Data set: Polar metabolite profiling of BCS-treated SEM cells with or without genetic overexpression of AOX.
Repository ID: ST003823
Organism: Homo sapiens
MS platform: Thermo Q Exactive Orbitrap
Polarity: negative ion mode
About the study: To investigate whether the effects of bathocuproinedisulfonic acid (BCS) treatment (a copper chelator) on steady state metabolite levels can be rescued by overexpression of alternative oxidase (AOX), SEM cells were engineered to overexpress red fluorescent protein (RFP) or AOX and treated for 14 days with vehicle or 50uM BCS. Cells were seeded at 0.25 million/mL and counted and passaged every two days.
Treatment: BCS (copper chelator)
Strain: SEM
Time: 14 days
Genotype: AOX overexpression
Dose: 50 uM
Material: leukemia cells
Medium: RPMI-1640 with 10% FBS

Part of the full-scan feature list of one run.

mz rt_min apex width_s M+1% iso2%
246.985 4.50 1.0e6 21 - -
275.012 4.50 8.7e5 10 - -
364.992 4.52 1.1e6 4 - -
139.029 4.53 1.1e6 9 - -
286.971 4.55 1.1e6 3 - -
263.973 4.58 7.0e5 15 - -
306.843 4.60 9.0e5 4 - -
353.974 4.63 9.8e5 7 - -
189.979 4.65 1.1e6 6 - -
258.034 4.65 7.6e5 6 - -
273.961 4.67 7.4e5 12 - -
258.100 4.67 1.2e6 7 - -
247.977 4.70 6.7e5 7 - -
258.026 4.72 1.1e6 7 - -
286.971 4.72 9.5e5 8 - -
194.011 4.77 1.2e6 9 - -
189.979 4.87 1.2e6 6 - -
258.026 4.89 1.3e6 14 - -
129.019 4.89 8.4e5 6 - -
244.007 4.89 7.7e5 8 - -
243.988 4.91 1.0e6 21 - -
260.969 4.92 1.3e6 6 - -
229.016 4.94 1.1e6 11 - -
261.220 4.96 7.2e5 9 - -
399.960 4.97 9.5e5 4 - -
275.013 4.99 7.9e5 10 - -
198.014 5.02 1.1e6 7 - -
164.018 5.04 9.5e5 9 - -
199.991 5.07 1.2e6 7 - -
335.016 5.11 1.1e6 32 - -
257.863 5.11 1.2e6 6 - -
258.024 5.14 1.3e6 7 - -
263.972 5.14 7.5e5 4 - -
155.976 5.16 1.0e6 7 - -
176.984 5.21 1.2e6 7 - -
228.008 5.21 1.2e6 6 - -
167.988 5.24 1.2e6 10 - -
399.960 5.24 1.1e6 10 - -
108.003 5.26 1.3e6 9 - -
350.953 5.28 8.0e5 6 - -
88.108 5.28 1.2e6 10 - -
307.129 5.28 1.1e6 13 - -
138.943 5.28 8.1e5 6 - -
205.974 5.31 1.4e6 10 - -
273.961 5.47 7.8e5 6 - -
246.985 5.48 1.2e6 10 - -
228.008 5.48 1.1e6 9 - -
243.989 5.55 9.6e5 10 - -
138.968 5.58 1.3e6 13 - -
88.218 5.58 8.7e5 7 - -
151.993 5.60 1.1e6 16 - -
141.985 5.65 8.9e5 6 - -
278.982 5.67 1.3e6 10 - -
212.017 5.67 1.3e6 7 - -
205.974 5.67 1.2e6 9 - -
173.006 5.67 1.2e6 7 - -
241.974 5.67 1.1e6 7 - -
207.982 5.70 9.8e5 6 - -
199.990 5.70 8.0e5 7 - -
246.985 5.72 9.4e5 3 - -
246.020 5.75 6.2e5 9 - -
416.946 5.75 6.1e5 6 - -
126.986 5.77 8.4e5 6 - -
593.982 5.77 4.7e5 6 - -
289.037 5.80 8.2e5 2 - -
178.992 5.80 5.6e5 27 - -
90.028 5.80 4.8e5 7 - -
248.973 5.80 4.6e5 140 - -
299.033 5.80 3.6e5 2 - -
294.993 5.80 3.4e5 6 - -
625.951 5.82 4.5e5 14 - -
595.985 5.82 3.9e5 6 - -
812.922 5.82 1.1e6 15 - -
273.999 5.82 9.7e5 27 - -
182.999 5.82 8.0e5 15 - -
165.997 5.82 5.4e5 16 - -
288.917 5.82 2.8e5 33 - -
291.007 5.82 1.9e5 4 - -
264.160 5.82 1.6e5 5 - -
246.005 5.82 1.5e5 6 - -
394.752 5.84 6.4e5 3 - -
426.937 5.84 4.2e5 31 - -
586.992 5.85 1.3e6 24 27 -
157.123 5.85 1.2e6 146 - -
379.978 5.85 1.0e6 15 - -
122.025 5.85 5.1e5 38 - -
286.919 5.85 5.0e5 81 - -
76.970 5.85 2.3e5 15 - -
157.087 5.85 2.2e5 138 - -
378.970 5.87 2.2e5 16 - -
123.015 5.87 1.4e6 22 - -
142.998 5.87 1.3e6 6 - -
75.009 5.87 7.5e5 21 - -
297.047 5.87 2.8e5 13 - -
165.019 5.87 2.4e5 18 - -
136.040 5.87 2.1e5 79 - -
227.202 5.87 2.1e5 20 - -
223.028 5.87 1.8e5 9 - -
230.019 5.87 1.1e5 4 - -
136.994 5.87 1.0e5 6 - -
